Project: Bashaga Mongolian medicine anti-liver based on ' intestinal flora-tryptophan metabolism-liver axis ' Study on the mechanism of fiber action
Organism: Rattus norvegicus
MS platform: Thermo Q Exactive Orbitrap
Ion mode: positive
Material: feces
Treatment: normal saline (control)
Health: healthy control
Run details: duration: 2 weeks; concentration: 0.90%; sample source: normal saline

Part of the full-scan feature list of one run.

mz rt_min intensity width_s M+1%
280.1549 2.77 5.5e5 13 -
244.1007 2.77 5.4e5 15 -
314.2078 2.77 5.3e5 13 -
255.1706 2.77 5.3e5 11 -
315.1918 2.77 4.1e5 11 -
389.2035 2.77 4.1e5 19 -
362.2080 2.77 3.7e5 15 -
296.1973 2.77 3.2e5 11 -
366.1663 2.77 3.1e5 15 -
308.1609 2.77 2.1e5 21 -
339.1920 2.81 1.1e6 11 -
341.1713 2.81 6.0e5 42 -
178.9911 2.81 5.8e5 47 -
290.1714 2.81 5.8e5 11 -
199.9882 2.81 5.4e5 274 -
274.1766 2.81 4.4e5 11 -
130.0655 2.81 4.3e5 13 -
340.1868 2.81 3.7e5 36 -
374.2292 2.81 3.7e5 9 -
325.1509 2.81 3.6e5 11 -
357.2136 2.81 3.2e5 13 -
277.1550 2.81 3.0e5 15 -
343.1979 2.81 2.4e5 15 -
306.1341 2.81 2.1e5 11 -
172.5204 2.84 1.3e6 7 -
303.0067 2.84 1.2e6 7 -
172.0971 2.84 7.3e5 15 -
174.1493 2.84 6.7e5 15 -
156.1023 2.84 6.0e5 11 -
327.1919 2.84 5.3e5 32 -
257.1863 2.84 4.7e5 9 -
363.1920 2.84 3.6e5 11 -
250.1441 2.84 2.8e5 17 -
281.1863 2.84 2.5e5 34 -
227.1758 2.84 2.0e5 11 -
324.2174 2.88 8.8e5 11 -
313.1398 2.88 7.4e5 24 -
305.1710 2.88 4.4e5 15 -
198.1129 2.92 1.7e6 23 -
319.1656 2.92 1.7e6 13 -
245.1611 2.92 7.7e5 9 -
328.2234 2.92 5.7e5 15 -
305.1499 2.92 5.6e5 15 -
337.1399 2.92 4.3e5 15 -
249.1236 2.92 3.8e5 30 -
288.1811 2.92 3.3e5 11 -
251.1030 2.92 3.1e5 9 -
222.1493 2.92 3.0e5 19 -
383.1822 2.92 2.7e5 13 -
291.1706 2.92 1.9e5 17 -
220.1547 2.95 1.8e6 13 -
335.1605 2.95 1.6e6 9 -
249.1601 2.95 1.1e6 15 -
321.1812 2.95 7.1e5 15 -
337.1760 2.95 4.8e5 34 -
278.1140 2.95 4.7e5 13 -
188.1649 2.95 4.0e5 8 -
351.1917 2.95 4.0e5 19 -
280.0821 2.95 4.0e5 11 -
259.1445 2.95 3.5e5 15 -
303.1348 2.95 3.1e5 23 -
316.1870 2.95 2.9e5 26 -
368.2187 2.95 1.8e5 30 -
341.2078 2.95 1.7e5 13 -
223.1081 2.99 1.3e6 13 -
288.1921 2.99 5.6e5 17 -
161.1077 2.99 4.8e5 8 -
273.1811 2.99 4.6e5 11 -
225.1601 2.99 2.5e5 8 -
137.9877 2.99 1.9e5 19 -
216.1597 2.99 1.8e5 8 -
286.1442 3.02 1.8e6 8 17
247.1081 3.02 8.8e5 8 -
266.1755 3.02 6.9e5 13 -
321.1450 3.02 5.0e5 19 -
571.3460 3.02 4.1e5 8 -
277.1186 3.02 3.7e5 30 -
320.1861 3.02 3.5e5 11 -
167.9989 3.02 3.3e5 55 -
326.2330 3.02 2.4e5 15 -
294.1702 3.02 1.8e5 23 -
349.1762 3.06 1.6e6 11 -
377.1459 3.06 1.4e6 8 -
391.1868 3.06 1.2e6 11 -
164.0709 3.06 9.6e5 11 -
217.0976 3.06 8.9e5 8 -
165.0550 3.06 7.9e5 11 -
285.1237 3.06 7.3e5 11 -
315.1671 3.06 7.3e5 11 -
286.1766 3.06 5.7e5 11 -
247.1444 3.06 5.6e5 11 -
195.9939 3.06 4.9e5 53 -
308.1861 3.06 4.4e5 11 -
261.1236 3.06 4.2e5 17 -
274.2016 3.06 3.9e5 15 -
366.2028 3.06 3.2e5 28 -
394.1974 3.06 3.2e5 15 -
334.1761 3.06 3.1e5 15 -
322.1765 3.06 2.8e5 30 -
317.1501 3.06 2.7e5 17 -
